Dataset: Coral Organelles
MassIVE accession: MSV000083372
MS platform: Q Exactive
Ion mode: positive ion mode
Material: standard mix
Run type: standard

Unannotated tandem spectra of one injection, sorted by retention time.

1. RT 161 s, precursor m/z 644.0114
M 4-15%: 265.9439, 287.9467, 290.9720, 293.1734, 297.1851, 310.9693, 311.0037, 319.9812, 343.9506, 372.7997, 373.9758, 432.9608, 517.9925, 518.8789, 532.8119, 540.0012, 541.0037, 581.9757, 582.0192, 603.0301, 617.9753, 637.9706, 638.0111, 640.9927. S 15-50%: 639.9867, 644.0056. VS above 50% of base peak: 602.0203.

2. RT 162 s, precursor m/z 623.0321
W below 4%: 125.9919, 287.9474, 291.9374, 333.9482, 352.9472, 391.9719, 411.9829, 559.0192, 602.0198. M 4-15%: 269.9360, 289.9421, 290.9258, 311.9469, 329.9576, 331.9524, 351.9594, 353.9536, 373.9636, 395.9651, 457.9822, 478.9860, 541.0069. S 15-50%: 393.9680, 413.9763, 415.9708, 455.9865, 475.9930, 477.9883, 558.0159. VS above 50% of base peak: 540.0044, 623.0300.

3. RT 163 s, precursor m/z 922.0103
W below 4%: 203.0536, 278.0687, 294.0110, 299.0914, 321.1331, 453.9508, 622.0281, 644.0131, 648.2605, 708.1283, 717.5365, 734.9473, 754.9033, 767.9538, 778.0290, 789.9745. M 4-15%: 301.0742, 302.0680. VS above 50% of base peak: 922.0132.

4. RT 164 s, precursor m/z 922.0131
W below 4%: 292.0816, 304.0645, 498.8642, 622.0182, 713.9711, 800.9919. M 4-15%: 301.0702. VS above 50% of base peak: 922.0095.

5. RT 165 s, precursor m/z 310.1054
W below 4%: 183.0623, 211.0585, 211.0960, 228.0659, 236.0646, 254.0807, 284.0792. M 4-15%: 182.0592, 239.0878, 283.0776. S 15-50%: 210.0542, 210.0901. VS above 50% of base peak: 238.0856, 282.0750, 310.1066.

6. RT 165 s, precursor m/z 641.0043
W below 4%: 331.2216, 340.8629, 393.9603, 562.0215, 601.9174, 612.0218. M 4-15%: 264.9619, 349.0201, 433.3684, 455.9789, 478.9637, 517.9833, 540.0051, 554.8160, 582.0180, 603.0247, 604.0156, 637.9731, 640.9977. VS above 50% of base peak: 602.0174.

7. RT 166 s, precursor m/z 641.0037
M 4-15%: 335.9604, 393.9236, 414.9677, 436.9570, 455.9861, 466.9209, 466.9660, 474.7973, 540.0046, 542.8026, 582.0240, 597.9461, 603.0136, 622.0365, 640.9979. VS above 50% of base peak: 602.0224.

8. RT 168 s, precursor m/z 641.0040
W below 4%: 266.0346, 311.9679, 338.9949, 369.0858, 401.9293, 477.2013, 504.8241, 540.0015, 542.0091. M 4-15%: 477.9903, 518.0079, 519.9996, 538.0093, 562.0004, 581.9761, 601.9250, 604.0353, 622.0392, 633.0126, 637.9686, 641.0133. S 15-50%: 582.0168, 603.0366. VS above 50% of base peak: 602.0249.

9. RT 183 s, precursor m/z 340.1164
W below 4%: 105.0628, 123.0018, 150.0237, 157.0325, 236.9655, 243.0694, 253.0492, 285.1126, 313.0845. M 4-15%: 182.0605, 187.0593, 228.0572. S 15-50%: 210.0581, 254.0471, 283.0806. VS above 50% of base peak: 282.0754.

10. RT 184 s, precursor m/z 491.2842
W below 4%: 183.1502. M 4-15%: 119.0524, 137.0774, 168.9470, 229.1254, 230.1531, 235.1451, 237.1458, 257.0810, 358.9687, 377.9989, 413.9861. S 15-50%: 136.0760. VS above 50% of base peak: 229.1562.

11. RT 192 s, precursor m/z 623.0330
M 4-15%: 125.9919, 204.9709, 245.9353, 269.9387, 274.9279, 287.9447, 289.9396, 290.9232, 291.9384, 292.9212, 309.9545, 311.9431, 329.9543, 333.9430, 349.9648, 351.9569, 352.9394, 353.9550, 373.9655, 391.9770, 395.9630, 416.9590, 456.9800, 457.9731, 478.9908, 541.0050, 559.0203. S 15-50%: 331.9519, 393.9675, 413.9686, 415.9686, 455.9804, 475.9881, 477.9845, 558.0122. VS above 50% of base peak: 539.9940.

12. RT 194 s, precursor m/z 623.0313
W below 4%: 248.9774, 290.9236, 291.9369, 329.9564, 333.9456, 352.9417, 395.9653. M 4-15%: 125.9907, 269.9354, 287.9437, 289.9406, 311.9462, 331.9526, 351.9586, 353.9525, 373.9612, 413.9745, 415.9698, 457.9809, 478.9859, 541.0101, 559.0160. S 15-50%: 393.9691, 455.9860, 475.9923, 477.9877, 558.0171. VS above 50% of base peak: 540.0051, 623.0350.

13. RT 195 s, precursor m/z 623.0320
W below 4%: 269.9358, 373.9619, 395.9676, 559.0203. M 4-15%: 287.9475, 289.9419, 290.9260, 291.9370, 331.9527, 351.9585, 353.9545, 415.9725, 457.9836, 478.9871, 541.0093. S 15-50%: 393.9698, 413.9752, 455.9851, 475.9929, 477.9886, 558.0151. VS above 50% of base peak: 540.0052, 623.0310.

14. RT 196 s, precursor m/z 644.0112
M 4-15%: 125.9759, 229.0359, 240.8994, 246.9520, 310.9878, 311.9472, 374.9720, 393.9663, 435.9744, 455.9961, 457.9819, 479.9871, 490.7700, 501.9276, 518.0004, 538.0139, 540.0096, 562.0061, 601.9277, 602.9700, 603.0383, 604.0381, 617.9575, 622.0342, 637.9732, 638.9841, 639.9785, 641.0169, 641.9728, 642.4366. S 15-50%: 582.0127. VS above 50% of base peak: 602.0195, 644.0161.

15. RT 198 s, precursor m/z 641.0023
W below 4%: 226.1477, 244.1442, 289.9644, 354.1086, 413.1918, 492.8285, 520.0090, 540.9972, 583.6752, 601.8830. M 4-15%: 183.1458, 288.9180, 455.9851, 540.0083, 582.0146, 603.0213, 604.0068, 619.9659, 640.9946. VS above 50% of base peak: 602.0212.

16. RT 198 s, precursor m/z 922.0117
W below 4%: 149.0235, 202.9524, 322.9440, 545.9652, 677.9141, 677.9614, 690.9178, 713.9625, 804.6702. M 4-15%: 622.0215, 789.9803. VS above 50% of base peak: 922.0193.

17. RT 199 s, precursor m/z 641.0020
M 4-15%: 184.9885, 353.9612, 364.8981, 383.1055, 427.4954, 502.0304, 518.0193, 520.0031, 522.8090, 582.0023, 603.0423, 622.0190, 637.9199. VS above 50% of base peak: 602.0269.

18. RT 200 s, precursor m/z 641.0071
W below 4%: 502.0217, 524.1702, 531.0845, 540.9750. M 4-15%: 130.9992, 186.0813, 189.9455, 335.3417, 350.9518, 374.9524, 467.0589, 477.9851, 482.7735, 510.8626, 517.9902, 562.9880, 582.0100, 603.0254, 604.0090, 637.9841, 641.0080. VS above 50% of base peak: 602.0143.

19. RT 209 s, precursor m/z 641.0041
W below 4%: 145.0116, 167.1251, 186.0084, 199.0638, 337.2100, 457.9783, 523.9537, 557.0739, 574.9820, 602.1661, 612.9731, 619.9440. M 4-15%: 539.9993, 582.0101, 603.0294, 622.0469, 641.0130. VS above 50% of base peak: 602.0234.

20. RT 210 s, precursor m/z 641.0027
W below 4%: 270.9344, 605.0403. M 4-15%: 129.0699, 219.0322, 248.9811, 259.9874, 270.9836, 290.0163, 330.1018, 336.1163, 366.0916, 415.9554, 516.6949, 518.0052, 538.0057, 540.0184, 540.9950, 542.0150, 542.9985, 562.0247, 582.0020, 638.0003, 641.0015. S 15-50%: 603.0361. VS above 50% of base peak: 602.0216.

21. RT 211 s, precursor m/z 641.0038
W below 4%: 149.9424, 171.1137, 211.8629, 268.9847, 294.8656, 312.9975, 328.9890, 336.9951, 385.0082, 391.9782, 409.0262, 478.1223, 520.0055, 540.4272, 541.0071, 599.0583, 617.9757. M 4-15%: 101.0603, 329.9343, 427.9613, 459.9683, 518.0086, 520.0451, 536.9379, 538.0204, 539.9970, 566.0758, 582.0131, 601.9525, 622.0452. S 15-50%: 603.0195. VS above 50% of base peak: 602.0210.

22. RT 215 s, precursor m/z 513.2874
M 4-15%: 101.0773, 172.1450, 195.1167, 196.9318, 209.0574, 209.0958, 212.1431, 217.1341, 227.1019, 233.1642, 247.1228, 261.1562, 306.1359, 314.1880, 315.1766, 343.0592, 343.1862, 344.1739, 358.2199, 358.8160, 381.4720, 389.2261, 412.8025, 456.2438, 456.2729, 473.2993, 486.2575. S 15-50%: 120.0816, 171.1516, 199.1459, 246.1186, 342.1780, 427.2672, 455.2631, 472.2836. VS above 50% of base peak: 245.1121.

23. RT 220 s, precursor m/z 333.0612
M 4-15%: 107.0523, 117.0703, 141.0258, 156.0050, 156.0786, 177.0544, 182.1336, 197.0162, 215.0892, 216.0312, 238.9210, 245.1042, 249.0393, 250.9482, 267.9594, 311.0858, 312.0787. VS above 50% of base peak: 333.0628.

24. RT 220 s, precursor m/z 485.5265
W below 4%: 155.9875, 157.0150, 230.0783, 247.1161, 249.0458, 311.0027, 311.9392, 314.0881, 335.0360, 350.0294, 353.0244, 368.0618, 369.0345, 384.9343, 388.0446, 389.0461, 415.9703, 455.9875. M 4-15%: 108.0451, 157.0789, 218.0182, 219.0274, 245.1023, 312.0826, 313.0799, 349.0311, 367.0323, 370.0338, 371.0351, 386.0538, 387.0466, 403.0580. S 15-50%: 156.0132, 156.0779. VS above 50% of base peak: 311.0812, 385.0497.

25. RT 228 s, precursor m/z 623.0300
W below 4%: 125.9919, 329.9570, 333.9466, 349.9626, 411.9770, 559.0195. M 4-15%: 269.9371, 287.9451, 289.9407, 290.9248, 291.9372, 331.9518, 351.9566, 353.9539, 373.9620, 391.9722, 395.9630, 413.9754, 415.9702, 457.9809, 478.9864, 541.0077. S 15-50%: 393.9681, 455.9846, 475.9905, 477.9859, 558.0145. VS above 50% of base peak: 540.0035, 623.0289.

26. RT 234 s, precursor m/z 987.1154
M 4-15%: 273.1039, 332.9416, 367.0387, 368.1046, 499.0148, 543.3928, 644.0219, 800.6693, 921.8094. VS above 50% of base peak: 366.0984, 367.0976.

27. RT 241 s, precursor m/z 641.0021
M 4-15%: 125.9910, 174.0518, 195.9526, 210.9018, 246.9500, 299.9827, 311.9723, 371.9761, 393.9706, 454.8485, 455.9860, 490.0536, 561.0488, 577.9586, 582.0196, 583.0070, 601.9356, 603.0171, 604.0427, 622.0357, 637.9713, 641.0112. S 15-50%: 539.9997. VS above 50% of base peak: 602.0175.

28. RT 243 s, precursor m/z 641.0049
M 4-15%: 118.9850, 167.0196, 238.9466, 359.2361, 454.8506, 518.0076, 519.9966, 538.0155, 542.0172, 542.7882, 582.0712, 602.1532, 603.0282, 604.0255, 637.9797. VS above 50% of base peak: 602.0276.

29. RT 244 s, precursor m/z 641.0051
M 4-15%: 201.0137, 232.8951, 300.9684, 329.9318, 375.9464, 435.7660, 455.9935, 518.7980, 539.9919, 561.9705, 582.0115, 585.8829, 601.7929, 603.9977, 604.0409, 619.9468, 637.9648, 639.2222, 639.3563, 640.9996. VS above 50% of base peak: 602.0215.

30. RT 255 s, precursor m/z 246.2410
M 4-15%: 99.0588, 102.0902, 106.0903, 109.0996, 125.0927, 145.0526, 148.0840, 184.1973, 202.2173, 203.1301, 210.8469, 227.8760, 229.2280. S 15-50%: 228.2287. VS above 50% of base peak: 246.2404.

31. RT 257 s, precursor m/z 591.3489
W below 4%: 105.0695, 117.0685, 155.0854, 191.0847, 205.1029, 218.1035, 234.1360, 280.2018. S 15-50%: 233.1312, 279.1935. VS above 50% of base peak: 278.1896.

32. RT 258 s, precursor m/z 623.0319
W below 4%: 269.9347, 329.9551, 559.0158. M 4-15%: 289.9425, 331.9523, 351.9591, 353.9547, 373.9678, 395.9630, 457.9825, 478.9828, 541.0072. S 15-50%: 393.9702, 413.9764, 415.9710, 455.9868, 475.9919, 477.9886, 558.0170. VS above 50% of base peak: 540.0059, 623.0327.

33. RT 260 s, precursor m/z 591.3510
W below 4%: 105.0692, 178.0728, 179.0822, 192.0986, 205.0912, 233.0780, 234.1365, 278.1195, 280.1995, 294.9843. M 4-15%: 117.0718, 191.0860. S 15-50%: 233.1317, 279.1919. VS above 50% of base peak: 278.1887.

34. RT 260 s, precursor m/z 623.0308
W below 4%: 287.9465, 333.9471, 352.9444, 373.9641, 395.9618. M 4-15%: 269.9381, 289.9413, 290.9251, 291.9372, 329.9584, 331.9503, 351.9591, 353.9548, 413.9755, 415.9734, 457.9807, 478.9846, 541.0073, 559.0178. S 15-50%: 393.9690, 455.9866, 475.9929, 477.9879, 558.0161. VS above 50% of base peak: 540.0049, 623.0313.

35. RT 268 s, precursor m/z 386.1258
W below 4%: 156.0023, 164.9618, 198.8965, 201.0636, 216.0927, 224.0355, 265.8712. M 4-15%: 153.0802, 166.8614, 172.0877, 204.9815, 209.0717, 229.0802, 229.9252, 232.1299, 244.0434, 245.0982, 263.1209, 284.9318, 319.9348, 320.1475, 336.8980. S 15-50%: 230.1137, 231.1226, 386.1274. VS above 50% of base peak: 229.1084.

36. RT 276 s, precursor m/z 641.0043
M 4-15%: 240.8848, 324.0848, 349.1750, 455.9922, 541.0063. S 15-50%: 444.8290, 503.0234, 582.0030, 603.0140. VS above 50% of base peak: 602.0212.

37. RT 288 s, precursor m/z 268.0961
W below 4%: 156.0811, 169.0867, 170.0965, 194.0983, 214.1167, 240.1052, 241.1009. M 4-15%: 185.1138, 213.1098. VS above 50% of base peak: 184.1108, 212.1062, 268.0951.

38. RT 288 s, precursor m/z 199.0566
S 15-50%: 174.9668, 176.9813, 185.9693, 187.1296, 195.0285. VS above 50% of base peak: 184.1101.

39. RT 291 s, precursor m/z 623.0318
W below 4%: 287.9460, 353.9534. M 4-15%: 289.9434, 290.9274, 291.9373, 322.1046, 329.9549, 331.9531, 351.9598, 373.9619, 395.9678, 457.9806, 478.9911, 541.0068, 559.0204. S 15-50%: 393.9697, 413.9760, 415.9717, 455.9862, 475.9929, 477.9890, 558.0152. VS above 50% of base peak: 540.0062, 623.0320.

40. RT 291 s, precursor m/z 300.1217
W below 4%: 175.9757, 184.1055, 191.0144, 196.0993, 213.1057, 220.8849, 227.0271, 235.0561, 240.1010, 241.1039, 268.0470, 270.1009, 271.1003, 274.0770, 286.0706, 287.1129. M 4-15%: 212.1070, 269.0962. S 15-50%: 286.1028. VS above 50% of base peak: 268.0947.
